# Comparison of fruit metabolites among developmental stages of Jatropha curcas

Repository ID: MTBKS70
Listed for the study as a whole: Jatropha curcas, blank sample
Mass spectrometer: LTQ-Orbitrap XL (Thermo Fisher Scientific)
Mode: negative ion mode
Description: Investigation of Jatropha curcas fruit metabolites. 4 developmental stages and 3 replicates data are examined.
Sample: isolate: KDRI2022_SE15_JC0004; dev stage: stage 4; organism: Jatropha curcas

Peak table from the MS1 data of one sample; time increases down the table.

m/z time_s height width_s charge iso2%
655.150 1119 3.2e5 12 1 -
385.113 1119 2.9e5 7 - -
442.924 1119 2.4e5 26 - -
734.222 1119 2.2e5 7 1 -
1319.647 1119 1.5e5 24 - -
775.087 1119 1.5e5 10 2 -
1081.248 1119 1.4e5 7 2 -
962.496 1119 1.4e5 23 1 -
528.164 1119 1.4e5 26 1 -
373.113 1119 1.3e5 10 - -
877.330 1119 1.2e5 24 - -
605.081 1119 1.2e5 7 - -
223.061 1119 7.9e4 7 - -
421.089 1119 7.7e4 7 - -
784.092 1121 2.9e5 19 2 -
497.129 1121 2.7e5 10 1 -
267.087 1121 1.7e5 9 - -
863.103 1121 1.5e5 9 2 -
451.217 1121 1.4e5 21 - -
697.232 1121 1.1e5 9 - -
451.123 1121 1.0e5 9 - -
153.019 1121 9.3e4 10 - -
402.118 1123 3.9e5 10 1 -
572.064 1123 1.1e5 23 1 -
485.045 1123 1.1e5 19 - -
647.051 1123 8.5e4 10 - -
1146.687 1124 4.6e5 46 - -
438.930 1124 4.1e5 26 - -
827.202 1124 2.5e5 23 1 15
1179.430 1124 2.1e5 23 1 -
605.207 1124 1.9e5 7 - -
1449.789 1124 1.8e5 24 - -
911.202 1124 1.7e5 7 1 -
669.048 1124 1.7e5 7 - -
1320.650 1124 1.5e5 24 1 -
694.227 1124 1.3e5 7 - -
1051.284 1124 1.1e5 21 - -
443.082 1124 1.1e5 7 - -
833.356 1124 9.8e4 26 - -
199.077 1124 7.7e4 44 - -
635.087 1126 6.5e5 11 1 -
440.927 1126 5.5e5 24 - -
384.078 1126 2.5e5 21 - -
413.097 1126 1.4e5 11 - -
387.165 1126 1.1e5 12 - -
349.019 1126 7.9e4 12 - -
411.097 1126 7.5e4 23 - -
399.092 1128 4.3e5 9 1 -
435.222 1128 4.2e5 10 1 -
411.165 1128 2.3e5 9 - -
365.160 1128 2.3e5 9 - -
1003.088 1128 2.3e5 14 1 26
593.149 1128 2.2e5 7 - -
571.045 1128 1.4e5 21 - -
712.289 1128 8.3e4 9 - -
692.092 1128 8.2e4 7 2 -
178.051 1128 8.1e4 7 - -
492.035 1130 1.3e5 16 2 -
209.055 1130 8.2e4 14 - -
1037.071 1130 8.0e4 17 1 -
1145.684 1131 6.8e5 28 - -
570.067 1131 6.1e5 24 - -
305.077 1131 4.8e5 9 1 -
1178.427 1131 4.0e5 26 - -
1165.083 1131 3.9e5 15 1 23
351.129 1131 3.5e5 9 - -
569.073 1131 2.7e5 24 - -
1448.787 1131 2.1e5 24 - -
582.037 1131 2.0e5 19 2 -
304.112 1131 1.9e5 48 - -
573.033 1131 1.8e5 14 2 -
1147.691 1131 1.7e5 26 - -
628.061 1131 1.7e5 9 2 -
1049.287 1131 1.4e5 43 1 -
505.155 1131 1.3e5 9 - -
359.134 1131 1.3e5 9 - -
1322.648 1131 1.1e5 19 1 -
1450.794 1131 7.6e4 31 - -
291.014 1133 2.4e5 12 - -
247.024 1133 1.7e5 12 - -
565.154 1133 1.7e5 10 - -
594.048 1133 1.6e5 9 2 -
562.040 1133 1.3e5 10 2 -
551.037 1133 1.0e5 14 2 -
447.150 1135 3.5e5 8 1 -
928.242 1135 3.3e5 12 1 -
493.191 1135 1.1e5 7 - -
1143.098 1135 9.0e4 24 1 -
642.130 1135 8.3e4 10 - -
615.110 1137 3.1e5 12 1 31
799.103 1137 2.4e5 12 1 72
1159.274 1137 2.1e5 8 1 -
625.139 1138 4.6e5 12 1 -
875.202 1138 1.5e5 10 1 -
205.050 1138 8.4e4 8 - -
352.067 1140 5.1e5 10 1 -
245.081 1140 3.0e5 10 1 -
615.126 1140 2.9e5 8 - -
379.066 1140 2.8e5 10 1 -
513.034 1140 1.6e5 10 1 -
423.092 1140 1.3e5 10 - -
1125.088 1140 1.2e5 36 1 -
577.046 1140 1.2e5 25 2 -
671.254 1140 1.0e5 7 - -
221.081 1140 9.7e4 10 - -
1119.398 1140 9.1e4 8 - -
554.043 1141 7.1e5 12 2 -
615.170 1141 4.0e5 7 1 -
645.181 1141 2.6e5 8 1 -
355.103 1141 2.2e5 10 1 -
865.698 1141 1.8e5 8 - -
401.108 1141 1.6e5 8 - -
627.170 1141 1.1e5 8 - -
403.064 1141 9.8e4 8 - -
1103.602 1141 9.0e4 8 - -
193.050 1143 4.9e5 5 - -
329.087 1143 2.5e5 8 - -
674.201 1143 1.5e5 10 - -
167.035 1143 1.0e5 8 - -
145.029 1143 1.0e5 8 - -
895.213 1143 7.9e4 8 - -
375.092 1145 3.5e5 8 1 -
987.093 1145 2.8e5 17 1 18
421.164 1145 2.6e5 8 - -
611.160 1145 2.5e5 18 1 -
950.088 1145 1.5e5 12 - -
1441.321 1145 1.3e5 12 1 36
725.207 1145 1.3e5 10 1 -
409.171 1145 1.2e5 10 - -
678.195 1145 1.0e5 10 - -
285.043 1145 8.8e4 10 - -
545.061 1145 8.1e4 8 - -
945.243 1147 2.1e5 7 - -
869.248 1147 1.7e5 7 1 -
947.243 1147 1.7e5 10 - -
915.254 1147 1.2e5 7 - -
1171.093 1147 1.1e5 10 1 -
439.934 1147 7.3e4 12 - -
716.211 1148 3.0e5 8 1 -
1197.429 1148 2.6e5 8 1 28
430.098 1148 1.7e5 8 - -
981.497 1148 1.5e5 7 - -
969.083 1148 1.1e5 22 1 -
435.090 1148 9.3e4 8 - -
501.124 1148 8.6e4 7 - -
367.113 1148 8.1e4 7 - -
784.237 1150 7.1e5 10 1 10
655.097 1150 5.0e5 8 1 51
871.265 1150 2.1e5 7 1 -
173.045 1150 1.6e5 10 - -
134.037 1150 1.2e5 10 - -
137.024 1150 1.2e5 10 - -
397.134 1150 1.1e5 7 - -
465.069 1150 1.0e5 12 - -
471.105 1152 5.4e5 8 1 28
1099.109 1152 1.9e5 12 1 -
749.285 1152 1.6e5 8 - -
498.124 1152 1.6e5 8 - -
730.285 1152 1.5e5 8 1 -
1091.301 1152 1.3e5 8 1 -
572.555 1152 1.1e5 12 2 -
435.116 1152 1.0e5 8 - -
417.152 1152 9.4e4 8 - -
187.061 1152 8.0e4 8 - -
601.144 1152 7.6e4 8 - -
651.083 1152 7.5e4 8 - -
1334.165 1152 7.4e4 7 - -
821.270 1153 4.2e5 7 1 -
572.054 1153 3.4e5 10 1 -
473.016 1153 1.7e5 10 2 -
908.281 1153 1.3e5 5 - -
387.165 1153 1.3e5 8 - -
1001.027 1153 9.9e4 8 - -
540.045 1155 3.0e5 14 2 -
540.171 1155 1.7e5 5 - -
597.180 1155 1.2e5 8 - -
549.050 1155 8.8e4 12 2 -
451.022 1155 7.7e4 7 - -
958.062 1157 4.1e5 27 2 -
563.139 1157 1.4e5 8 1 -
484.038 1157 1.1e5 32 2 -
1319.181 1157 1.0e5 13 1 27
595.165 1157 9.0e4 8 - -
493.191 1158 3.7e5 8 - -
371.098 1158 3.2e5 8 - -
1434.100 1158 2.5e5 14 2 -
543.243 1158 1.7e5 8 - -
565.155 1158 1.5e5 8 - -
949.056 1158 1.4e5 25 2 -
301.075 1158 9.2e4 7 - -
641.171 1158 9.1e4 7 - -
1135.630 1158 7.8e4 8 - -
387.129 1160 6.4e5 8 1 -
864.189 1160 2.0e5 12 2 -
493.021 1160 1.9e5 17 - -
1435.607 1160 1.5e5 12 - -
1014.068 1160 1.2e5 23 1 -
965.088 1160 1.1e5 8 1 -
950.063 1160 9.6e4 30 - -
951.105 1162 5.7e5 17 1 -
